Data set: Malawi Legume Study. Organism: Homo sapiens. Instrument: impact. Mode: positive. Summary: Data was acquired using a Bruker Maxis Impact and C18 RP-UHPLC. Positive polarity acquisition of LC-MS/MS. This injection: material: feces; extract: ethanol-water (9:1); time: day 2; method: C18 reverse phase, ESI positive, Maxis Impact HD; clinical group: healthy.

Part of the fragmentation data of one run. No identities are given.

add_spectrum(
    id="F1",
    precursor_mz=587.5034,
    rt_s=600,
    mz=[80.9380,90.9742,216.9238,217.9100,226.9496,282.9554,284.9613,352.8941,384.9851,421.0474,426.9074,452.3530,519.9808,587.4977],
    intensity=[9,25,13,9,34,11,9,15,10,12,9,10,10,100]
)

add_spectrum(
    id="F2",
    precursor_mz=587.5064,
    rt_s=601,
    mz=[80.9460,147.0118,158.9632,190.9680,216.9039,216.9253,218.9197,226.9539,319.0011,352.8995,405.9536,420.9423,542.0159,587.5036],
    intensity=[12,10,16,11,7,17,8,15,6,13,7,7,7,100]
)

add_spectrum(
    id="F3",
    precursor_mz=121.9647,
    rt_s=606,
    mz=[98.9495,104.0494,105.9531,121.9647],
    intensity=[7,7,8,100]
)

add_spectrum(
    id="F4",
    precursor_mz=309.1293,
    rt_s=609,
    mz=[107.9671,143.0493,158.9678,193.0775,195.9747,210.2296,258.8589,258.9261,263.9580,268.3020,269.1482,307.1518,307.2002,309.1330],
    intensity=[7,5,10,6,7,9,6,10,6,9,8,9,20,100]
)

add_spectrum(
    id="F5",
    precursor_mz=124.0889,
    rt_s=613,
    mz=[83.0591,124.0871],
    intensity=[2,100]
)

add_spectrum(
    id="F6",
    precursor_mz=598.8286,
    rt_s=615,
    mz=[90.9762,158.9649,226.9526,227.9456,256.9952,270.9733,287.1977,294.9428,362.9250,430.9185,460.9457,504.9334,529.0997,561.0397],
    intensity=[15,40,100,8,8,8,7,32,17,11,8,13,10,7]
)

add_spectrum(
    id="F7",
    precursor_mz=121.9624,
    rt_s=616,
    mz=[83.0541,108.9472,121.9660],
    intensity=[12,8,100]
)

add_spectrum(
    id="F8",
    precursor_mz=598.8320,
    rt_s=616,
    mz=[90.9762,158.9655,200.9505,226.9539,227.9578,285.1039,294.9397,336.9475,360.9968,362.9195,398.9297,430.9038,539.2910,596.8901],
    intensity=[21,30,16,100,12,11,26,8,9,34,8,16,8,9]
)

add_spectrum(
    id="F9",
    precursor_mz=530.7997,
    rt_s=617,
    mz=[90.9750,156.9427,158.9659,200.9999,201.0858,216.9199,221.0804,226.8957,226.9530,256.9668,397.0299,464.9957,500.2031],
    intensity=[17,5,36,6,4,6,5,5,100,8,7,6,5]
)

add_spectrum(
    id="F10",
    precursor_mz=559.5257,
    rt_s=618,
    mz=[132.9920,158.9654,188.9550,191.0716,216.9166,226.9549,252.9659,326.9443,375.2334,404.7950,420.8901,430.9895,557.0078,559.5174],
    intensity=[6,7,6,5,8,5,5,9,5,6,7,5,8,100]
)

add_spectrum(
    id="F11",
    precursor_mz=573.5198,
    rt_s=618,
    mz=[90.9777,158.9624,200.9540,226.9525,231.0585,256.9143,273.0207,305.1656,336.9261,437.1922,507.8774,528.9121,571.4258,573.5221],
    intensity=[10,9,23,21,12,11,9,9,22,13,12,9,9,100]
)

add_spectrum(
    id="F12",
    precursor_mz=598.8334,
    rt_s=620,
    mz=[90.9737,135.0020,158.9642,164.9080,189.0521,200.9517,225.9303,226.9529,241.0441,294.9471,362.9247,430.9205,504.9306,597.0057],
    intensity=[21,5,30,5,4,8,5,100,5,6,26,10,7,9]
)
